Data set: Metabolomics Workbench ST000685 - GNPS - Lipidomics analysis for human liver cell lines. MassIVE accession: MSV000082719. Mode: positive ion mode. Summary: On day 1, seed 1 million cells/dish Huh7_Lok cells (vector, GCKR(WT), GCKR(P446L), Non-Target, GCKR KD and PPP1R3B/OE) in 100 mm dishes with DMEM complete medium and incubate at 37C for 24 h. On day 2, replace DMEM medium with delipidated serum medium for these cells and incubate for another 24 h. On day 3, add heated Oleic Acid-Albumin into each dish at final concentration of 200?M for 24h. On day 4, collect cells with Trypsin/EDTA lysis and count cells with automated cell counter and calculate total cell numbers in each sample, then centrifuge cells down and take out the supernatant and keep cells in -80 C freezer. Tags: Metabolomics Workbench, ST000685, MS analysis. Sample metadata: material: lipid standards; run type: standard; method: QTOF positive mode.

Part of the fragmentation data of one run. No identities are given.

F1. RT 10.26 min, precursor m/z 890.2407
above 60% of base peak: 890.2476 | below 5%: 827.9708

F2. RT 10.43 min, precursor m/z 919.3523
above 60% of base peak: 614.8940 919.3489 | 25-60%: 613.8906 | 5-25%: 612.8862 615.8990 | below 5%: 916.3884

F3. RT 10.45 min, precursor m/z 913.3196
above 60% of base peak: 913.3211 | 25-60%: 608.8602 609.8669 610.8727 | 5-25%: 611.8788 612.8851 613.8906 | below 5%: 607.8525 614.8945 910.3768

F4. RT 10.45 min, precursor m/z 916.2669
above 60% of base peak: 611.8796 612.8862 | 25-60%: 613.8916 | 5-25%: 610.8734 614.8950 | below 5%: 913.3884

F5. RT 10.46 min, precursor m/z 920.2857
above 60% of base peak: 920.2936 | 5-25%: 613.8914 614.8953 615.8986 | below 5%: 611.8783 612.8862 616.9007 631.8498 632.8555 917.3301

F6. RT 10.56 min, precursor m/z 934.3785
above 60% of base peak: 934.3801 | 25-60%: 629.9183 | 5-25%: 613.8906 | below 5%: 612.8833 614.8926 628.9124 630.9215

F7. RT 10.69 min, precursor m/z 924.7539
above 60% of base peak: 924.7506 | below 5%: 762.5112 864.5677 864.6388 865.5496 907.7010 907.7562 907.7775 921.7826 921.9518 922.3324

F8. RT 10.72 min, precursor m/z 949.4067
above 60% of base peak: 949.4061 | 25-60%: 644.9427 | 5-25%: 612.8831 613.8889 645.9483 | below 5%: 565.5163 577.5226 611.8814 614.8892 643.9259 643.9487 644.9829 645.9863 646.9548 707.7034 889.1339

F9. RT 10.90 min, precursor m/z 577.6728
above 60% of base peak: 81.0749 95.0840 109.1012 575.6462 | 25-60%: 69.0717 71.0857 239.2341

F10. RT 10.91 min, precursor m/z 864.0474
above 60% of base peak: 564.4983 577.5247 | 25-60%: 576.4840 578.5233 591.5333 605.5511

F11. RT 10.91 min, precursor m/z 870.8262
above 60% of base peak: 870.8272 | 25-60%: 581.5401 582.5433 583.5460 | 5-25%: 580.5372 | below 5%: 579.5344 601.5168 868.9899

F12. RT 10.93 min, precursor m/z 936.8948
above 60% of base peak: 936.8939 | 5-25%: 88.1126 | below 5%: 871.7711

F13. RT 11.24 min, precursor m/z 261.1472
above 60% of base peak: 98.9769 | 25-60%: 140.0004 141.0041 160.0359 219.0269 | 5-25%: 82.9456 99.9873 101.9492 159.0337 177.0416 201.0611 203.0311 203.0502

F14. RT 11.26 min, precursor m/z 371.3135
above 60% of base peak: 266.9982 355.0694 | 5-25%: 73.0476 129.0531 147.0637 248.9911 250.9665 265.0204 268.9775 281.0509 285.0082 299.0635 371.3138 | below 5%: 81.0700 111.0453 121.0998 122.1060 123.1147 133.0118 147.1147 148.1205 149.0427 149.1359 162.1356 178.9620 241.1797 259.1854 311.0950 356.0688

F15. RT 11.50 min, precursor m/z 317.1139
above 60% of base peak: 317.1146 | 5-25%: 256.9642 | below 5%: 98.9756 174.0133 214.9520 231.9694 258.2492 271.2061 274.9746 299.1602

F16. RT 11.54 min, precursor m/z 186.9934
above 60% of base peak: 104.9920 169.9655 | 25-60%: 127.9552 186.9940 | 5-25%: 85.9465 88.0220 145.0949 145.9665 | below 5%: 55.0582 81.0687 113.9382

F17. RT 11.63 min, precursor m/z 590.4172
above 60% of base peak: 590.4259 | 5-25%: 573.3987 | below 5%: 71.0866 88.1137 89.0616 133.0851 177.1107 247.2029 291.2307 335.2538 427.3078 441.3184 447.2590 505.8456
